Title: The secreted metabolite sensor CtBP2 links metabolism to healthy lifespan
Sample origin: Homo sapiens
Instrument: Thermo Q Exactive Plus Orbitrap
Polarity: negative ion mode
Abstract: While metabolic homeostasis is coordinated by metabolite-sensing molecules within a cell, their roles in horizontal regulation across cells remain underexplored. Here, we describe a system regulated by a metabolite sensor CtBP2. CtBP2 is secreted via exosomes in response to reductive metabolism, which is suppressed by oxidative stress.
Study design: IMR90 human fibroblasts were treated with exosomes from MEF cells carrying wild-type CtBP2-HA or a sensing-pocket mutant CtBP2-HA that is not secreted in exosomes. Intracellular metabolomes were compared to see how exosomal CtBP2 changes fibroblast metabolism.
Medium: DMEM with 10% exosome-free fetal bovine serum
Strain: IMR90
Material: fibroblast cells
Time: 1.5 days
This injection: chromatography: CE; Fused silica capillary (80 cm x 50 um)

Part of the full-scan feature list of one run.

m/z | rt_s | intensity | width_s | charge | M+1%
330.879 | 203 | 5.7e3 | 27 | - | -
174.947 | 203 | 3.4e4 | 4 | - | -
108.996 | 203 | 3.2e4 | 6 | - | -
176.936 | 203 | 3.0e4 | 2 | - | -
75.562 | 203 | 1.8e4 | 4 | - | -
216.928 | 203 | 1.6e4 | 23 | - | -
98.974 | 203 | 7.0e3 | 16 | - | -
94.981 | 204 | 4.0e4 | 9 | - | -
76.970 | 205 | 1.5e4 | 7 | - | -
428.856 | 206 | 5.7e3 | 22 | - | -
412.882 | 206 | 9.8e3 | 23 | - | -
75.562 | 207 | 1.8e4 | 4 | - | -
314.905 | 207 | 9.9e3 | 29 | - | -
76.970 | 208 | 1.5e4 | 2 | - | -
254.913 | 209 | 6.7e3 | 23 | - | -
238.981 | 210 | 5.4e3 | 9 | - | -
76.970 | 210 | 1.6e4 | 4 | - | -
176.936 | 211 | 3.1e4 | 4 | - | -
94.981 | 212 | 4.2e4 | 9 | - | -
75.562 | 212 | 1.7e4 | 5 | - | -
292.923 | 213 | 1.1e5 | 23 | - | -
510.859 | 213 | 7.3e3 | 21 | - | -
98.974 | 213 | 6.4e3 | 8 | - | -
108.996 | 214 | 3.5e4 | 11 | - | -
76.970 | 214 | 1.5e4 | 3 | - | -
586.854 | 214 | 1.1e4 | 16 | - | -
414.846 | 215 | 5.8e3 | 13 | - | -
236.903 | 216 | 1.3e4 | 22 | - | -
352.890 | 216 | 5.3e3 | 21 | - | -
75.562 | 217 | 1.7e4 | 3 | - | -
76.970 | 217 | 1.5e4 | 3 | - | -
339.200 | 217 | 5.5e3 | 23 | - | -
432.856 | 218 | 7.3e3 | 20 | - | -
512.822 | 218 | 1.7e4 | 18 | 1 | 8
334.879 | 218 | 1.5e4 | 19 | - | -
390.900 | 219 | 5.5e4 | 20 | - | -
176.936 | 219 | 2.9e4 | 10 | - | -
488.877 | 219 | 2.7e4 | 12 | - | -
610.799 | 219 | 1.9e4 | 15 | 1 | 7
608.836 | 219 | 5.4e3 | 17 | - | -
